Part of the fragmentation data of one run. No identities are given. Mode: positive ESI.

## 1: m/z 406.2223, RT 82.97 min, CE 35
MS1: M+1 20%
strong (>30%): 388.422 375.241 360.365 194.895
medium (5-30%): 370.404 361.290 357.083 349.421 336.226 292.097

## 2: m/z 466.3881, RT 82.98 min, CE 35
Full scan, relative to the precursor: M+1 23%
strong (>30%): 449.383 448.284 325.334 323.305 311.231 305.365 287.291
medium (5-30%): 407.187 231.258 203.084

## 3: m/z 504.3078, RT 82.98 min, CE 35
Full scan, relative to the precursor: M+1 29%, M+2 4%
strong (>30%): 364.339
medium (5-30%): 487.084 363.294
weak (<5%): 435.314

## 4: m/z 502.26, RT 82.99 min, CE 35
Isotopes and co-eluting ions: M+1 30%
strong (>30%): 484.255 470.208 361.346
medium (5-30%): 484.930 483.406 469.534 454.965 441.354 320.221 309.360

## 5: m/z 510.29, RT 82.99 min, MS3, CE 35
strong (>30%): 468.323 467.370 313.349
medium (5-30%): 492.264 356.458 267.483 213.162 210.016 208.228 181.337

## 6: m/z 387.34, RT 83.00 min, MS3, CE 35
strong (>30%): 213.169 121.068 118.881
medium (5-30%): 175.250 173.158 155.219 149.697 146.929

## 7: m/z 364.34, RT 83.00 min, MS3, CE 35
strong (>30%): 302.285 298.393 290.226 240.646 234.578 188.232 187.303 173.109 135.035 108.902

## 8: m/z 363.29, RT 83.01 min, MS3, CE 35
strong (>30%): 289.283 159.115 135.006 132.812
medium (5-30%): 345.591 205.257 161.154 153.006 120.990 110.018

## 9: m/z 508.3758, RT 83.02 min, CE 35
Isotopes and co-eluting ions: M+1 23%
strong (>30%): 240.132 181.005
medium (5-30%): 490.936 477.312 472.195 466.347 437.370 355.227 184.136
weak (<5%): 357.139

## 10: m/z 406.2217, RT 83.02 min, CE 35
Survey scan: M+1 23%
strong (>30%): 397.092 391.125 388.264 365.265 363.420 360.247 357.117 347.318 282.194 195.007

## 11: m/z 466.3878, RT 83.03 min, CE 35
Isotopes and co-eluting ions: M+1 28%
strong (>30%): 448.316 305.251 287.356
medium (5-30%): 407.373 366.358 323.188 283.207 269.171 217.230 174.977

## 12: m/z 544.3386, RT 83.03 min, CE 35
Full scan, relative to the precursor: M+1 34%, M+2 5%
strong (>30%): 527.470 526.410 184.011
weak (<5%): 522.747 462.987 460.039 428.454 284.317 184.932 177.945

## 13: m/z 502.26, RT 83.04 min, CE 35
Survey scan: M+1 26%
strong (>30%): 484.470 470.269 361.306
medium (5-30%): 483.793 466.238 415.464 306.831 284.005 268.885 201.091

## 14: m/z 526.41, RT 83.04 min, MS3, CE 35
strong (>30%): 180.995
medium (5-30%): 495.593 467.343 343.299 235.145 203.178 199.346 185.134 162.874 157.201

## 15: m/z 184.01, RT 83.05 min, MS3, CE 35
strong (>30%): 124.995 86.009
medium (5-30%): 165.894 71.053 59.804
weak (<5%): 103.814

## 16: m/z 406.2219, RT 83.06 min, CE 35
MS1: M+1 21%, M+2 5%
strong (>30%): 389.115 388.422 370.357 357.136
medium (5-30%): 391.171 375.276 374.215 346.253 273.032 195.150

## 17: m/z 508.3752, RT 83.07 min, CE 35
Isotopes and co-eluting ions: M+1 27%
strong (>30%): 490.411 240.148 183.979 180.985
medium (5-30%): 464.230 462.473 456.421 414.345 373.149 366.402

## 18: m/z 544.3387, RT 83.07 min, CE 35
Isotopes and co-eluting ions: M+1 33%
strong (>30%): 527.408 526.448 184.013
medium (5-30%): 185.029
weak (<5%): 535.870 501.279 472.120 337.674 301.314 287.299

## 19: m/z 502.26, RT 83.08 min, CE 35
strong (>30%): 484.234 470.116 456.202 361.334
medium (5-30%): 482.184 453.687 447.013 417.514 354.975 201.038

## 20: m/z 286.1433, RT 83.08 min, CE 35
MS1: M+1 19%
strong (>30%): 201.998 200.993
weak (<5%): 269.190 174.026 172.951 135.005 111.979

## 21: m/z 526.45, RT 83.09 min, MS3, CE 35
strong (>30%): 181.122
medium (5-30%): 467.356 269.411 182.980

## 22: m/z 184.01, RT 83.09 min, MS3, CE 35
strong (>30%): 125.153 85.989
medium (5-30%): 71.024

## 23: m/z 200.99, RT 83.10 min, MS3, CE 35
strong (>30%): 173.049 171.083 142.953
medium (5-30%): 159.034 115.042
weak (<5%): 145.063 116.998

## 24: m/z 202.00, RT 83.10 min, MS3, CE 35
strong (>30%): 174.039 172.066 144.058
medium (5-30%): 160.014 142.299 116.132
weak (<5%): 172.910 143.114

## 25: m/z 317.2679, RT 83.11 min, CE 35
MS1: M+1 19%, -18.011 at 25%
strong (>30%): 299.210
medium (5-30%): 297.833 289.220 287.203 281.086
weak (<5%): 258.998 225.041 188.957 170.985 158.883

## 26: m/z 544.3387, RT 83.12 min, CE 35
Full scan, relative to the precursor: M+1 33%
strong (>30%): 527.430 526.418 184.108
medium (5-30%): 185.059
weak (<5%): 469.665 461.510 458.161 432.423 340.212 271.974

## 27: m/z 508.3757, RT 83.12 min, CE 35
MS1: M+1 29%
strong (>30%): 240.176
medium (5-30%): 493.467 491.172 490.283 476.438 449.651 357.810 184.032 181.011
weak (<5%): 395.448

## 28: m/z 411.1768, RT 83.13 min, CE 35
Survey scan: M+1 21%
strong (>30%): 216.040
medium (5-30%): 393.316 392.394 349.347 298.308 269.061 247.084 217.061 175.898
weak (<5%): 381.144

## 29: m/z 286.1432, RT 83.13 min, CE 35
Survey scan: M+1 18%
strong (>30%): 202.039 201.053
weak (<5%): 269.111 173.114 136.092 135.051

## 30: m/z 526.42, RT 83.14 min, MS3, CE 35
strong (>30%): 181.061
medium (5-30%): 521.939 467.470 269.093 223.253 206.174 188.070 182.914
weak (<5%): 468.482 275.293

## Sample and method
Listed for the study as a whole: food metagenome, blank sample
Acquired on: LTQ-FT (Thermo Fisher Scientific)
Sample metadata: food: Pork sausage Vienna; organism: food metagenome
Data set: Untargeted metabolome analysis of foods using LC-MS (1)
